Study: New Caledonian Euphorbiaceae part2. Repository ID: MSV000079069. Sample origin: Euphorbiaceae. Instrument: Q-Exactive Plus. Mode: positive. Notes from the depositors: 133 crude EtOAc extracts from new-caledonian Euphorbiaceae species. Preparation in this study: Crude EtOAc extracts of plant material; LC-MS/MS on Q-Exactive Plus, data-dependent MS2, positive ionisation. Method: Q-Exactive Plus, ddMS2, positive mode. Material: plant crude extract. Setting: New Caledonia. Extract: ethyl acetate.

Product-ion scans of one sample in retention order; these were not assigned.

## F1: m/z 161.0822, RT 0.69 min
Peak, Peak m/z, norm. int.
1, 68.0501, 276
2, 69.0454, 70
3, 93.0453, 589
4, 95.0608, 195
5, 96.0449, 251
6, 119.0604, 185
7, 120.0559, 825
8, 121.0638, 260
9, 134.0714, 161
10, 161.0824, 1000

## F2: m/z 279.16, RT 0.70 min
Peak, Peak m/z, norm. int.
1, 57.0705, 40
2, 149.0234, 1000
3, 150.0268, 38
4, 219.0571, 57

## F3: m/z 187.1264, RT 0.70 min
Peak, Peak m/z, norm. int.
1, 55.9877, 98
2, 83.0859, 429
3, 88.0221, 1000
4, 187.1263, 164

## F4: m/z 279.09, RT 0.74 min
Peak, Peak m/z, norm. int.
1, 71.0866, 41
2, 149.0234, 1000
3, 219.0568, 56
4, 239.9235, 44
5, 244.1960, 39
6, 279.0935, 296

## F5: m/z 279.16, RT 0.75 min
Peak, Peak m/z, norm. int.
1, 57.0708, 44
2, 71.9908, 32
3, 149.0233, 1000
4, 244.8087, 36

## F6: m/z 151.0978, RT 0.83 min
Peak, Peak m/z, norm. int.
1, 67.0297, 392
2, 68.0330, 308
3, 68.0500, 148
4, 69.0453, 199
5, 109.0765, 158
6, 110.0715, 480
7, 111.0794, 803
8, 124.0871, 159
9, 134.0712, 142
10, 151.0976, 1000

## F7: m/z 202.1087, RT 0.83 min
Peak, Peak m/z, norm. int.
1, 62.0607, 27
2, 93.0452, 30
3, 102.0915, 109
4, 120.0556, 142
5, 121.0641, 27
6, 145.1016, 53
7, 159.1167, 32
8, 161.0821, 1000
9, 179.0928, 53
10, 202.1086, 116

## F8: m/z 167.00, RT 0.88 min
Peak, Peak m/z, norm. int.
1, 61.0113, 296
2, 78.0139, 174
3, 79.0218, 478
4, 134.9198, 813
5, 139.0002, 188
6, 141.0161, 168
7, 142.9669, 620
8, 143.9670, 155
9, 152.9304, 209
10, 157.0110, 1000

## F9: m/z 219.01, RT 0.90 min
Peak, Peak m/z, norm. int.
1, 61.0113, 260
2, 134.9562, 463
3, 150.9511, 422
4, 152.9664, 183
5, 157.0110, 614
6, 158.0140, 128
7, 159.0065, 1000
8, 178.9459, 106
9, 192.9622, 553
10, 219.0102, 92

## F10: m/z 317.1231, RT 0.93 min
Peak, Peak m/z, norm. int.
1, 69.0341, 120
2, 85.0289, 642
3, 91.0546, 90
4, 97.0288, 160
5, 109.0287, 66
6, 109.0651, 101
7, 119.0493, 247
8, 127.0391, 147
9, 137.0598, 597
10, 155.0702, 1000

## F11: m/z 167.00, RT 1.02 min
Peak, Peak m/z, norm. int.
1, 61.0113, 274
2, 79.0218, 270
3, 116.9093, 112
4, 134.9198, 530
5, 139.0001, 195
6, 141.0161, 159
7, 142.9668, 417
8, 143.9671, 138
9, 152.9304, 142
10, 157.0109, 1000

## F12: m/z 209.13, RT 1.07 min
Peak, Peak m/z, norm. int.
1, 134.9199, 128
2, 150.0310, 352
3, 165.0548, 119
4, 177.0182, 817
5, 181.0495, 724
6, 185.9280, 465
7, 185.9652, 175
8, 186.9276, 119
9, 194.0209, 580
10, 203.9383, 1000

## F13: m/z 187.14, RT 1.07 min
Peak, Peak m/z, norm. int.
1, 55.9351, 119
2, 79.0217, 98
3, 88.0220, 73
4, 105.9351, 105
5, 114.0916, 1000
6, 118.9430, 52
7, 128.9509, 99
8, 135.9453, 51
9, 142.9504, 154
10, 163.9402, 90

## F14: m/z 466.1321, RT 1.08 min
Peak, Peak m/z, norm. int.
1, 145.0256, 367
2, 160.0757, 72
3, 317.0477, 44
4, 317.0842, 1000
5, 333.0793, 41
6, 335.0963, 41
7, 344.0951, 184
8, 424.1274, 41
9, 439.1231, 43
10, 466.1313, 326

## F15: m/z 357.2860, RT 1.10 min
Peak, Peak m/z, norm. int.
1, 96.0813, 123
2, 114.0916, 832
3, 131.1181, 325
4, 209.1649, 239
5, 227.1754, 1000
6, 244.2020, 573
7, 322.2487, 101
8, 339.2760, 110
9, 340.2587, 276
10, 357.2859, 447

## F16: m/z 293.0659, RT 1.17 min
Peak, Peak m/z, norm. int.
1, 85.0291, 450
2, 159.0444, 858
3, 187.0392, 734
4, 193.0499, 507
5, 215.0342, 750
6, 219.0655, 1000
7, 221.0448, 873
8, 247.0604, 920
9, 263.0553, 472
10, 275.0553, 427

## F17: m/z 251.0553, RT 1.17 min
Peak, Peak m/z, norm. int.
1, 119.0496, 67
2, 147.0443, 132
3, 173.0236, 83
4, 175.0392, 205
5, 177.0549, 354
6, 191.0341, 251
7, 205.0499, 1000
8, 206.0535, 68
9, 219.0291, 349
10, 233.0448, 697

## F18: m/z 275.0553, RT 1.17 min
Peak, Peak m/z, norm. int.
1, 159.0443, 1000
2, 187.0392, 856
3, 204.0419, 275
4, 205.0498, 479
5, 215.0342, 417
6, 219.0654, 764
7, 229.0498, 243
8, 233.0446, 499
9, 247.0603, 412
10, 275.0554, 403

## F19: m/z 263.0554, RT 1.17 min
Peak, Peak m/z, norm. int.
1, 147.0443, 214
2, 175.0393, 365
3, 189.0549, 130
4, 195.0292, 1000
5, 207.0656, 172
6, 217.0499, 273
7, 227.0341, 134
8, 230.0213, 197
9, 235.0604, 180
10, 245.0448, 432

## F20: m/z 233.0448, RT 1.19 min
Peak, Peak m/z, norm. int.
1, 145.0288, 41
2, 149.0598, 36
3, 162.0315, 146
4, 173.0238, 87
5, 177.0550, 283
6, 190.0264, 246
7, 205.0499, 1000
8, 206.0532, 79
9, 218.0212, 114
10, 233.0449, 564

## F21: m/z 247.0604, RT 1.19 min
Peak, Peak m/z, norm. int.
1, 131.0495, 253
2, 159.0444, 1000
3, 176.0472, 197
4, 187.0393, 971
5, 191.0706, 243
6, 204.0421, 426
7, 215.0343, 689
8, 219.0656, 933
9, 232.0370, 331
10, 247.0605, 584

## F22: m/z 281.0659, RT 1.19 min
Peak, Peak m/z, norm. int.
1, 147.0443, 204
2, 175.0393, 554
3, 179.0342, 258
4, 193.0500, 349
5, 197.0449, 1000
6, 207.0657, 472
7, 217.0499, 143
8, 235.0605, 466
9, 245.0448, 344
10, 263.0554, 298

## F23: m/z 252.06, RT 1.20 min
Peak, Peak m/z, norm. int.
1, 147.0443, 144
2, 175.0393, 208
3, 177.0550, 382
4, 191.0341, 261
5, 205.0499, 1000
6, 206.0533, 273
7, 219.0291, 360
8, 220.0326, 93
9, 233.0448, 636
10, 234.0482, 186

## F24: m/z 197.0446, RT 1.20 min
Peak, Peak m/z, norm. int.
1, 123.0444, 35
2, 151.0392, 537
3, 152.0427, 31
4, 179.0342, 1000
5, 180.0375, 58
6, 182.0213, 125
7, 197.0448, 770

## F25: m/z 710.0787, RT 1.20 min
Peak, Peak m/z, norm. int.
1, 221.0446, 154
2, 281.9822, 152
3, 303.9661, 116
4, 315.9662, 130
5, 321.9773, 938
6, 322.9849, 1000
7, 333.9776, 327
8, 334.9850, 534
9, 400.0096, 189
10, 418.0198, 484

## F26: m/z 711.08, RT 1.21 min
Peak, Peak m/z, norm. int.
1, 221.0448, 105
2, 281.9820, 76
3, 282.9896, 82
4, 307.9613, 111
5, 321.9774, 380
6, 322.9848, 1000
7, 323.9886, 107
8, 333.9771, 154
9, 334.9849, 525
10, 418.0197, 198

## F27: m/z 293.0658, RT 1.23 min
Peak, Peak m/z, norm. int.
1, 159.0444, 997
2, 187.0393, 793
3, 193.0499, 588
4, 195.0292, 469
5, 215.0341, 748
6, 219.0654, 1000
7, 221.0448, 893
8, 247.0604, 993
9, 263.0550, 526
10, 275.0557, 441

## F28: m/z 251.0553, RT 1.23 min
Peak, Peak m/z, norm. int.
1, 119.0495, 63
2, 147.0443, 137
3, 173.0237, 92
4, 175.0392, 198
5, 177.0550, 325
6, 191.0341, 273
7, 205.0499, 1000
8, 206.0533, 66
9, 219.0291, 343
10, 233.0448, 713

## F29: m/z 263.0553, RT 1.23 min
Peak, Peak m/z, norm. int.
1, 147.0441, 190
2, 175.0392, 305
3, 189.0547, 119
4, 195.0291, 1000
5, 207.0656, 140
6, 217.0497, 258
7, 230.0209, 171
8, 235.0605, 153
9, 245.0444, 378
10, 263.0550, 114

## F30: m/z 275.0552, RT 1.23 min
Peak, Peak m/z, norm. int.
1, 159.0442, 1000
2, 187.0391, 829
3, 204.0420, 329
4, 205.0496, 481
5, 215.0340, 420
6, 219.0653, 750
7, 233.0446, 512
8, 247.0603, 435
9, 260.0317, 672
10, 275.0552, 636

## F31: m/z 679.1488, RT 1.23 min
Peak, Peak m/z, norm. int.
1, 51.0396, 53
2, 81.0307, 60
3, 291.1033, 63
4, 309.0454, 134
5, 351.0677, 1000
6, 509.9349, 68

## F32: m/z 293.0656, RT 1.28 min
Peak, Peak m/z, norm. int.
1, 85.0289, 489
2, 159.0440, 935
3, 187.0389, 830
4, 193.0496, 542
5, 215.0339, 751
6, 219.0649, 939
7, 221.0444, 913
8, 247.0598, 1000
9, 263.0547, 537
10, 275.0548, 538

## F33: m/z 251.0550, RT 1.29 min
Peak, Peak m/z, norm. int.
1, 119.0494, 68
2, 147.0442, 119
3, 173.0235, 87
4, 175.0389, 202
5, 177.0546, 318
6, 190.0260, 78
7, 191.0339, 250
8, 205.0495, 1000
9, 219.0287, 341
10, 233.0444, 633

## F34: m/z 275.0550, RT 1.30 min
Peak, Peak m/z, norm. int.
1, 159.0441, 961
2, 187.0390, 821
3, 204.0418, 327
4, 205.0496, 529
5, 215.0339, 400
6, 219.0653, 742
7, 233.0443, 511
8, 247.0600, 452
9, 260.0315, 1000
10, 275.0549, 785

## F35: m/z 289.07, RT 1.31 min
Peak, Peak m/z, norm. int.
1, 63.9081, 51
2, 123.0442, 1000
3, 135.0440, 29
4, 139.0390, 307
5, 145.0283, 38
6, 151.0390, 58
7, 163.0389, 387
8, 187.0387, 50
9, 205.0495, 88
10, 245.0444, 95

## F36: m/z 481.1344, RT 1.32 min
Peak, Peak m/z, norm. int.
1, 137.0598, 1000
2, 165.0182, 409
3, 191.0337, 153
4, 195.0288, 451
5, 219.0290, 234
6, 231.0286, 202
7, 233.0446, 161
8, 287.0911, 136
9, 315.0858, 272
10, 339.0871, 189

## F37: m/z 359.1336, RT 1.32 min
Peak, Peak m/z, norm. int.
1, 69.0341, 133
2, 81.0341, 121
3, 85.0289, 259
4, 97.0287, 96
5, 109.0287, 312
6, 119.0493, 125
7, 127.0392, 248
8, 137.0598, 346
9, 155.0702, 1000
10, 187.0604, 59

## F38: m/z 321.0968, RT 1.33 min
Peak, Peak m/z, norm. int.
1, 133.0284, 40
2, 135.0441, 87
3, 139.0390, 484
4, 153.0546, 1000
5, 154.0580, 43
6, 163.0390, 123
7, 177.0547, 24
8, 183.0651, 35
9, 195.0652, 26
10, 209.0807, 76

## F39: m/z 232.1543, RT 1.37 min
Peak, Peak m/z, norm. int.
1, 55.0549, 55
2, 69.0705, 38
3, 96.0812, 49
4, 101.0600, 53
5, 114.0916, 1000
6, 115.0755, 35
7, 115.0950, 38
8, 132.1019, 181
9, 205.0494, 101
10, 214.1436, 268

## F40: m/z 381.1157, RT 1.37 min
Peak, Peak m/z, norm. int.
1, 64.9850, 147
2, 64.9886, 344
3, 91.0954, 57
4, 181.1579, 63
5, 221.0439, 83
6, 381.1155, 1000

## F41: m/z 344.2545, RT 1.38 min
Peak, Peak m/z, norm. int.
1, 89.0602, 63
2, 96.0812, 65
3, 114.0916, 1000
4, 131.1180, 210
5, 214.1440, 41
6, 227.1753, 399
7, 228.1593, 132
8, 244.2018, 122
9, 326.2436, 146
10, 327.2255, 102

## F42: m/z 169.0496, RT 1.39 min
Peak, Peak m/z, norm. int.
1, 61.0113, 47
2, 81.0340, 66
3, 109.0287, 283
4, 124.1122, 39
5, 126.0312, 183
6, 134.9200, 81
7, 141.0546, 1000
8, 154.0261, 40
9, 155.0338, 88
10, 169.0495, 391

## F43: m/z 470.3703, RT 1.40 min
Peak, Peak m/z, norm. int.
1, 96.0811, 223
2, 114.0916, 1000
3, 209.1649, 446
4, 227.1753, 856
5, 244.2020, 466
6, 322.2488, 326
7, 340.2589, 423
8, 357.2859, 448
9, 453.3435, 232
10, 470.3700, 493

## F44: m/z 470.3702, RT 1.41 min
Peak, Peak m/z, norm. int.
1, 96.0812, 201
2, 114.0916, 1000
3, 209.1648, 359
4, 227.1752, 678
5, 244.2018, 352
6, 322.2487, 238
7, 340.2575, 278
8, 357.2859, 330
9, 453.3454, 178
10, 470.3698, 265

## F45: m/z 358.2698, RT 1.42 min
Peak, Peak m/z, norm. int.
1, 96.0811, 93
2, 114.0916, 1000
3, 132.1019, 106
4, 209.1648, 102
5, 227.1752, 358
6, 228.1594, 557
7, 245.1862, 230
8, 340.2590, 97
9, 341.2426, 135
10, 358.2698, 163

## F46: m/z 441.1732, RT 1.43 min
Peak, Peak m/z, norm. int.
1, 95.0109, 21
2, 113.0213, 36
3, 185.0436, 57
4, 201.0367, 26
5, 202.0444, 20
6, 203.0536, 20
7, 204.0760, 74
8, 259.0793, 39
9, 279.1201, 35
10, 441.1729, 1000

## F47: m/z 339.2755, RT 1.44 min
Peak, Peak m/z, norm. int.
1, 69.0704, 13
2, 96.0812, 95
3, 113.1077, 11
4, 114.0916, 274
5, 131.1180, 15
6, 209.1647, 59
7, 226.1914, 38
8, 227.1753, 112
9, 322.2504, 10
10, 339.2754, 1000

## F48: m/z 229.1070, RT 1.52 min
Peak, Peak m/z, norm. int.
1, 81.0704, 108
2, 95.0861, 128
3, 105.0702, 1000
4, 109.0650, 127
5, 123.0806, 156
6, 133.0648, 544
7, 151.0754, 779
8, 165.0908, 380
9, 169.0859, 250
10, 179.0703, 243

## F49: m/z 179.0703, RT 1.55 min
Peak, Peak m/z, norm. int.
1, 55.0549, 299
2, 81.0704, 224
3, 95.0859, 164
4, 105.0702, 140
5, 109.0651, 1000
6, 123.0806, 225
7, 134.9561, 184
8, 137.0597, 158
9, 151.0753, 323
10, 179.0702, 497

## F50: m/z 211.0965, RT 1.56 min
Peak, Peak m/z, norm. int.
1, 81.0704, 550
2, 105.0702, 295
3, 109.0651, 605
4, 123.0806, 433
5, 133.0649, 348
6, 137.0598, 347
7, 151.0754, 1000
8, 179.0702, 536
9, 209.0807, 335
10, 211.0963, 408

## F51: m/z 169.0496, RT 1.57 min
Peak, Peak m/z, norm. int.
1, 61.0113, 35
2, 81.0340, 59
3, 109.0287, 285
4, 124.1122, 35
5, 126.0312, 190
6, 127.0393, 35
7, 134.9199, 51
8, 141.0546, 1000
9, 151.0390, 80
10, 169.0495, 516

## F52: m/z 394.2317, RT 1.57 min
Peak, Peak m/z, norm. int.
1, 266.1837, 293
2, 267.1868, 18
3, 377.2058, 12
4, 394.2312, 1000

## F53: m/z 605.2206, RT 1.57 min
Peak, Peak m/z, norm. int.
1, 109.0653, 37
2, 179.0701, 362
3, 275.9913, 112
4, 411.1408, 119
5, 427.1340, 295
6, 428.1413, 56
7, 429.1042, 108
8, 442.1593, 150
9, 443.1671, 911
10, 605.2205, 1000

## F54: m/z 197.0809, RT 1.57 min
Peak, Peak m/z, norm. int.
1, 81.0704, 470
2, 95.0859, 210
3, 105.0702, 180
4, 109.0651, 1000
5, 118.9251, 146
6, 123.0806, 324
7, 133.0649, 328
8, 137.0596, 317
9, 151.0753, 793
10, 179.0702, 276

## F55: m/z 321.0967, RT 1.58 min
Peak, Peak m/z, norm. int.
1, 135.0442, 54
2, 139.0390, 553
3, 153.0545, 1000
4, 163.0389, 156
5, 177.0544, 70
6, 209.0800, 78
7, 233.0448, 160
8, 243.0293, 42
9, 247.0604, 82
10, 275.0548, 137

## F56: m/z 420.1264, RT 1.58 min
Peak, Peak m/z, norm. int.
1, 63.9068, 258
2, 159.0075, 14
3, 170.0211, 271
4, 230.0421, 242
5, 231.0843, 95
6, 234.0534, 14
7, 273.0945, 134
8, 332.0722, 18
9, 363.1624, 70
10, 420.1261, 1000

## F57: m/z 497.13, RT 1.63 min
Peak, Peak m/z, norm. int.
1, 139.0389, 1000
2, 140.0423, 149
3, 146.0602, 205
4, 151.0394, 33
5, 163.0386, 109
6, 167.0700, 29
7, 179.0695, 27
8, 205.0497, 72
9, 205.9724, 22
10, 289.0699, 42

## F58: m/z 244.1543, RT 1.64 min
Peak, Peak m/z, norm. int.
1, 85.0653, 764
2, 86.0686, 28
3, 113.0599, 434
4, 114.0915, 1000
5, 115.0948, 38
6, 132.1019, 164
7, 166.9958, 38
8, 185.0060, 28

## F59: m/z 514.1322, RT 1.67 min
Peak, Peak m/z, norm. int.
1, 63.9049, 183
2, 169.0469, 202
3, 170.0209, 170
4, 184.0370, 146
5, 230.0421, 471
6, 325.0889, 289
7, 358.0897, 149
8, 367.0995, 573
9, 374.0843, 424
10, 514.1317, 1000

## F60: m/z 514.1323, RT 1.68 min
Peak, Peak m/z, norm. int.
1, 169.0471, 333
2, 170.0212, 249
3, 184.0368, 209
4, 230.0423, 573
5, 272.0535, 188
6, 325.0896, 341
7, 358.0890, 206
8, 367.0999, 593
9, 374.0843, 456
10, 514.1317, 1000
